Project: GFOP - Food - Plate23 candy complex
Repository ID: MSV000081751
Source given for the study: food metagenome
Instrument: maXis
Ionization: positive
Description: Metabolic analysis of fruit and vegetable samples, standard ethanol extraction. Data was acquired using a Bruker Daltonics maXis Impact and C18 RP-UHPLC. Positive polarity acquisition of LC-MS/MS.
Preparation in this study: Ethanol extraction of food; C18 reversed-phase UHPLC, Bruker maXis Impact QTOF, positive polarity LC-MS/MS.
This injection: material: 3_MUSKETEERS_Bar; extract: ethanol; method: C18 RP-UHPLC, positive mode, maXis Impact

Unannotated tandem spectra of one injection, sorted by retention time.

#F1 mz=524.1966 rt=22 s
85.026 4
119.047 5
123.043 14
127.038 9
136.074 80
137.078 10
145.048 22
147.043 14
163.059 10
165.053 95
166.057 8
182.080 100
183.083 10

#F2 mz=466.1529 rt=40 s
126.052 1
136.075 1
138.065 1
181.070 14
182.077 2
273.048 2
277.001 2
284.109 2
289.122 5
317.085 4
417.099 3
466.152 100

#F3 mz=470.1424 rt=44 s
138.065 8
181.071 100
182.073 9
237.028 7
255.039 13
273.050 23
399.084 8
403.103 9
405.102 8
417.093 36
418.098 7
421.117 4
423.110 6
435.101 4

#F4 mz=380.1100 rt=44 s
110.069 4
138.065 12
163.059 4
181.071 93
182.073 7
203.052 100
219.016 6
221.063 19
237.028 10
252.073 6
255.039 22
273.050 41

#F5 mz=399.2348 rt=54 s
84.044 5
86.095 11
112.086 8
115.084 6
116.069 20
129.064 17
133.096 3
158.091 44
159.095 5
169.133 4
175.118 27
197.127 78
198.131 7
225.123 6
271.176 9
357.214 4
382.207 4
399.236 100

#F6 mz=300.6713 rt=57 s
91.052 5
98.060 14
120.079 17
172.111 13
175.086 18
183.112 6
200.106 20
217.132 52
245.128 100
287.147 11

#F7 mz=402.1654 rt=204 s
70.065 5
86.095 5
112.087 8
120.079 5
123.045 6
151.038 5
163.071 5
165.052 4
190.086 7
191.068 57
192.074 7
208.097 12
233.091 26
250.118 100
251.123 12
402.166 76

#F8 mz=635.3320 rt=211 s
70.065 7
157.095 8
167.080 6
226.083 6
229.153 40
268.087 8
285.116 7
295.105 13
313.114 11
326.207 100
327.214 10
365.142 7
382.174 15
392.153 7
393.143 6
410.163 18
413.246 8
635.333 24

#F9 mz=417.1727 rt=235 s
120.080 4
141.103 4
273.132 6
287.072 7
329.085 5
347.091 5
355.171 11
356.183 4
357.152 9
417.173 100

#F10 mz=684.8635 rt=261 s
120.079 23
129.102 43
166.084 22
187.107 18
265.157 15
270.108 100
271.113 17
298.178 13
341.181 25
357.141 29
369.174 28
370.178 14
497.306 15
520.281 19
534.257 38
535.258 14
538.299 43
539.300 14

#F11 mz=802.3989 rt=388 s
122.059 7
140.070 8
152.070 26
188.086 8
220.036 7
294.073 6
337.273 81
338.277 24
478.289 6
538.292 21
556.302 100
557.305 33
558.307 6
586.316 15
587.317 8
604.325 17
766.378 10
802.401 10

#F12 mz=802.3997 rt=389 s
122.058 7
140.069 10
152.069 24
170.080 5
188.090 10
220.035 7
294.072 10
337.274 81
338.277 21
538.289 21
556.304 100
557.307 32
558.310 7
586.313 17
587.317 6
604.323 9
766.381 5
802.397 8
